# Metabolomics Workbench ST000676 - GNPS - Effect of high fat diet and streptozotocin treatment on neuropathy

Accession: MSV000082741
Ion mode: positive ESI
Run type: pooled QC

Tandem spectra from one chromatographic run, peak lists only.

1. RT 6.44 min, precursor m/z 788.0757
124.9999 37
184.0727 999
185.0760 400
186.0778 317
187.0798 51
784.5866 49
785.5962 56

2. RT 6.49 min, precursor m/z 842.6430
184.0737 104
784.5884 999
842.6415 227

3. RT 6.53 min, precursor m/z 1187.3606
184.0721 123
731.6193 56
732.6179 126
753.5981 55
754.5972 97
756.5475 62
766.5701 397
772.5887 214
784.5911 611
785.6016 115
806.5317 48
806.5659 437
807.5436 50
807.5908 76
808.5814 142
808.6121 60
809.5931 116
830.5604 51
831.5502 69
832.5950 56
833.5898 48
1187.3490 999

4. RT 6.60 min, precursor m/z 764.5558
579.5363 542
581.4921 17
705.4851 159
756.5555 18
764.5562 999

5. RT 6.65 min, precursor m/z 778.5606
184.0719 57
579.5351 873
637.5206 298
760.5756 26
761.6006 32
778.5602 999

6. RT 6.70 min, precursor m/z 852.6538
184.0722 103
794.6058 999
852.6514 275

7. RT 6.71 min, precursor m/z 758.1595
184.0730 999
185.0763 138
740.6155 43

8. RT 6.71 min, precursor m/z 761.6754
86.0977 45
124.9999 102
184.0729 999
184.8572 73
184.9621 49
185.0750 459
496.3411 33
497.3436 57
578.5240 36
759.1653 239

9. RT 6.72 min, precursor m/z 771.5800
184.0731 999
185.0757 179
599.5023 60
723.4919 99
760.5868 666
761.5848 114
769.1459 42

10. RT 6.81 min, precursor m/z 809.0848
146.9811 113
184.0732 999
185.0767 46
579.5387 40
603.5354 148
604.5383 143
625.5107 553
626.5188 565
649.5180 38
749.5051 667
750.5134 945
773.5018 54
773.5338 40
786.6038 528
787.6025 67
788.6001 76
789.6116 62
791.6520 32
806.9990 40
807.0593 38
809.0872 133

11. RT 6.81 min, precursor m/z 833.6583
184.0736 79
628.5414 58
649.5186 111
650.5219 780
773.5162 120
774.5141 999
810.6060 53

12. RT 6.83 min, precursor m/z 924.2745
221.0814 9
223.0639 18
266.9984 21
281.0516 47
297.0861 19
341.0192 75
355.0711 230
371.1014 217
429.0896 207
445.1210 132
503.1075 30
519.1401 24
577.1282 8
651.1351 11
810.5999 9
889.2376 139
924.2733 999

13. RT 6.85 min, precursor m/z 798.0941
184.0726 480
185.0754 32
625.5198 108
626.5206 75
749.5140 127
750.5170 100
786.6034 999
787.6051 861
788.6137 80
798.0950 168

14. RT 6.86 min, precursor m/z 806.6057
184.0732 404
786.6010 999

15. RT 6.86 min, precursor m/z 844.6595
184.0727 109
786.6038 999
844.6479 281

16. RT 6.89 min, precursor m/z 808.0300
146.9810 71
184.0731 365
185.0768 37
603.5370 158
625.5160 747
749.5107 999
786.6003 616
787.6039 773
788.6116 281
806.0110 44

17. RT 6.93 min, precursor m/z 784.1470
184.0731 999
185.0762 90

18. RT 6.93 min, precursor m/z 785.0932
184.0731 999
185.0767 134
186.0762 30
782.5529 32
785.0829 92

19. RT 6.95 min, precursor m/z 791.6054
184.0727 73
185.0767 20
186.0774 25
187.0818 10
606.5534 18
613.5153 10
625.5158 11
650.5200 20
651.5322 22
737.5154 9
748.4888 9
749.5146 18
774.6047 107
775.6011 13
786.6050 104
787.5783 6
787.6147 28
791.6155 999

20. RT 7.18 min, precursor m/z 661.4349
264.2698 38
282.2923 13
437.2026 30
493.2283 9
493.2524 74
549.3149 136
549.3399 12
605.3768 216
661.4392 999

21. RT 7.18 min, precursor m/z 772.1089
184.0734 999
185.0764 77
630.5539 101
631.5574 130
722.5441 39
759.6478 110
762.6036 191
763.6049 63
772.1134 51

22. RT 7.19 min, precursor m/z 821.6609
184.0726 368
185.0762 47
762.6017 98
763.6071 999

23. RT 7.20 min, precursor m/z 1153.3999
184.0755 227
725.5302 109
758.5754 67
759.6295 633
760.6008 67
760.6401 622
762.6056 278
763.6056 334
763.6510 33
781.5939 113
781.6268 676
781.6547 169
782.6162 169
782.6418 90
784.5808 293
784.6043 271
785.6061 56
877.6245 36
894.6443 108
1118.7350 121
1118.7963 121
1153.4003 999

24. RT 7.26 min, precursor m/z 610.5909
59.0621 87
311.2563 62
312.2601 65
313.2677 41
338.2811 65
339.2840 58
369.3567 65
573.4938 39
575.4948 999
592.5558 33
593.5098 118
610.5932 800

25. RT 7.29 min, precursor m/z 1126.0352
184.0786 78
498.3330 186
574.4909 292
574.5208 999
742.5266 612
742.5545 87
743.5300 210
788.5862 108
788.6094 558
789.6096 378
811.5974 164
1126.0470 65

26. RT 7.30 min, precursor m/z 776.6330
184.0738 999
307.3089 34
385.2747 686
392.2931 412
508.2777 32
635.5372 269
733.5175 103
742.5358 87
758.5392 44

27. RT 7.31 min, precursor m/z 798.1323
184.0731 999
185.0768 54
748.5684 38
780.6459 37
785.6315 44
785.6649 106
786.6766 35
788.6183 219
789.6299 116
790.6345 30

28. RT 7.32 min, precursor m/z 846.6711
184.0734 141
788.6187 999

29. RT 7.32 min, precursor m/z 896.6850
184.0719 117
753.5587 37
813.6667 39
838.6310 999
896.6723 642

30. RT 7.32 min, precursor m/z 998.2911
221.0832 8
223.0639 11
267.0019 15
281.0517 47
297.0846 11
341.0198 46
355.0718 166
371.1029 178
415.0379 9
429.0899 140
445.1205 116
503.1105 67
519.1459 24
579.5370 21
593.1660 8
651.1503 6
667.1846 6
720.5552 32
725.1583 6
947.2213 6
963.2554 114
998.2919 999

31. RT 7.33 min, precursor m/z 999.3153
223.0640 77
267.0047 94
281.0516 301
282.0515 123
341.0183 313
342.0156 161
355.0713 914
356.0707 497
371.1033 976
372.1029 694
429.0886 629
430.0906 576
445.1205 625
446.1239 425
503.1107 317
504.1136 281
519.1320 73
520.1426 120
579.5392 115
580.5369 101
721.5565 190
964.2583 999

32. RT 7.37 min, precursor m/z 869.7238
184.0733 133
811.6696 999
869.7144 346

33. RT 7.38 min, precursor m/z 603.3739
88.1118 999
585.6004 859

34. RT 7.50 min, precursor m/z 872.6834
184.0722 132
813.5862 40
814.6344 999

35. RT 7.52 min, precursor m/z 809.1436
146.9814 47
184.0742 241
613.5767 48
625.5635 117
626.5286 114
626.5833 339
628.6005 49
629.6037 68
638.5822 93
736.5697 126
737.5712 107
749.5364 56
749.5686 83
750.4966 74
750.5798 999
762.5900 94
763.5887 161
791.6467 92
791.6777 52
795.6424 768
796.6406 665
809.1422 364

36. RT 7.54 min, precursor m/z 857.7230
184.0724 139
799.6674 999
857.7210 283

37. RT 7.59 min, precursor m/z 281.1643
121.0281 38
122.0333 41
149.0236 590
150.0257 737
151.0280 999
205.0863 45
206.0892 78
207.0923 167
281.1671 232

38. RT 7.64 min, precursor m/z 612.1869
312.2636 44
313.2726 152
314.2773 243
315.2798 150
337.2748 99
338.2787 184
339.2814 160
340.2902 40
341.2938 47
576.5054 85
577.5092 999
595.5186 66
612.1832 149

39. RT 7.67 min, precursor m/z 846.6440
184.0730 144
787.5579 45
787.6694 67
788.6707 999
846.6403 380

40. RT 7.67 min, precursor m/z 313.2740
57.0707 19
71.0895 47
91.0553 510
123.0802 21
149.0240 605
205.0887 177
212.1347 27
239.0647 29
239.2272 19
257.2454 50
313.2731 999

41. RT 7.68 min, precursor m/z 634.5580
203.1824 52
269.2278 71
287.2343 146
313.2753 639
337.2794 41
361.2645 76
599.5029 999
617.4070 40
617.5201 581

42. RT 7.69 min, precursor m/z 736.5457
74.0983 55
161.1377 16
179.0009 26
369.3450 124
369.3619 34
439.3535 13
491.3694 14
521.4529 22
547.4645 67
575.4849 15
575.5143 11
611.2711 55
701.6179 34
719.5148 17
736.5413 999

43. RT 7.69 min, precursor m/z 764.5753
101.1069 8
102.1280 87
340.2864 14
439.1967 16
495.2664 66
551.3262 36
579.5325 205
607.3928 61
663.4532 208
762.1187 7
764.5690 999

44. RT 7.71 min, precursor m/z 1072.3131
221.0845 11
223.0643 9
266.9981 14
281.0509 51
297.0818 12
341.0187 46
355.0710 170
371.1020 190
415.0389 10
429.0895 123
445.1211 139
503.1094 68
519.1390 30
577.1275 19
799.1877 8
815.2114 7
1021.2358 13
1037.2751 157
1068.9034 7
1072.3110 999

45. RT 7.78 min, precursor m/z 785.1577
184.0728 999
185.0770 54
644.5823 34
726.5383 49
760.5801 48

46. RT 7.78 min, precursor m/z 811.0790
184.0725 50
626.5867 95
627.5882 619
628.5916 95
750.5811 87
751.5828 999
752.5844 254

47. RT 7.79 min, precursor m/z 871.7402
184.0725 120
811.6605 46
813.6873 999
871.7390 225

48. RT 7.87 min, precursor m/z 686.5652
149.0213 379
167.0325 120
205.0914 135
279.1585 279
295.2451 34
313.2574 74
339.2892 585
365.3098 94
387.2940 92
391.2854 999
408.2979 50
413.3084 30
651.5203 81
651.5440 245
651.5718 76
669.5460 552

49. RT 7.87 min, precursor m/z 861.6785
184.0730 19
678.5750 6
678.6145 74
802.6093 149
802.6948 7
803.7001 156
813.6843 10
817.7278 6
823.6987 6
824.6602 6
831.6404 17
835.6786 11
861.6840 999

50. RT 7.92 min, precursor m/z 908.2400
184.0721 8
223.0641 11
266.9995 13
281.0503 38
297.0815 18
299.0576 6
341.0196 37
355.0697 135
371.1008 167
429.0897 79
445.1171 124
503.1183 7
519.1451 15
521.1200 11
629.5194 6
630.5235 8
823.6791 6
850.6682 119
908.2413 999

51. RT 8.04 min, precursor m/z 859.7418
184.0708 160
801.6850 999

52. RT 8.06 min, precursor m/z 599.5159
59.0633 124
231.0962 174
313.2727 33
313.2892 22
314.2775 51
321.1801 22
325.2853 34
326.2704 101
413.2778 17
564.5037 202
564.5381 59
581.5531 60
582.5253 20
597.5370 30
599.5095 999

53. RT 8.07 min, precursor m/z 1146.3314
221.0834 20
266.9989 17
281.0515 66
295.1027 14
297.0823 17
341.0190 58
355.0710 209
371.1024 250
415.0384 15
429.0903 208
445.1214 203
503.1088 91
519.1401 50
577.1283 25
651.1445 19
741.1981 12
873.2079 12
889.2370 17
1095.2616 27
1111.2952 276
1142.6597 12
1146.3313 999

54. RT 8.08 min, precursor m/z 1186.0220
591.4941 366
617.5098 999
644.5344 42
1186.0231 783

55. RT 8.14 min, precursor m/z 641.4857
339.2894 65
340.2932 167
341.2962 234
342.2971 92
604.5377 47
605.5462 43
606.5441 999
624.5563 68

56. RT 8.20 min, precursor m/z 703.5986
59.0632 67
135.1126 73
161.1288 63
184.0711 999
317.2128 143
335.2190 328
369.3174 72
369.3528 660
461.2462 80
602.5914 337
685.5521 131

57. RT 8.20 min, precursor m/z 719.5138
59.0627 36
184.0656 21
319.1868 42
319.1974 14
321.2009 56
321.2146 42
351.2169 66
369.3476 60
377.2293 61
602.6104 19
628.6176 59
659.4829 277
661.5206 80
719.5214 999

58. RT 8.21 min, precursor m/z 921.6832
301.1398 75
643.5273 727
656.6121 25
756.5612 47
779.5886 27
780.6037 52
780.6385 35
837.6668 60
838.6757 33
839.6898 445
859.6614 41
886.7247 25
921.6925 999

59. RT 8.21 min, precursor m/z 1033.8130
413.2658 327
643.5248 999
837.6699 78
837.7140 85
838.1786 33
838.6641 43
838.7107 83
839.6909 59

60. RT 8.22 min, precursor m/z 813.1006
125.0003 44
184.0718 999
632.6339 75
670.5995 102
787.6497 83
809.6412 84
810.5795 113

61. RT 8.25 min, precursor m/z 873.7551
184.0727 125
815.7032 999
873.7577 200

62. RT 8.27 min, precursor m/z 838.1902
654.6154 360
655.6212 436
778.6102 552
779.6141 999
838.1838 151

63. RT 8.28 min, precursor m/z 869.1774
654.6206 67
778.6050 131
779.5999 32
782.5782 33
810.5925 36
811.6085 60
837.6801 999
838.6906 248
841.6073 176
841.6540 36
869.1706 180
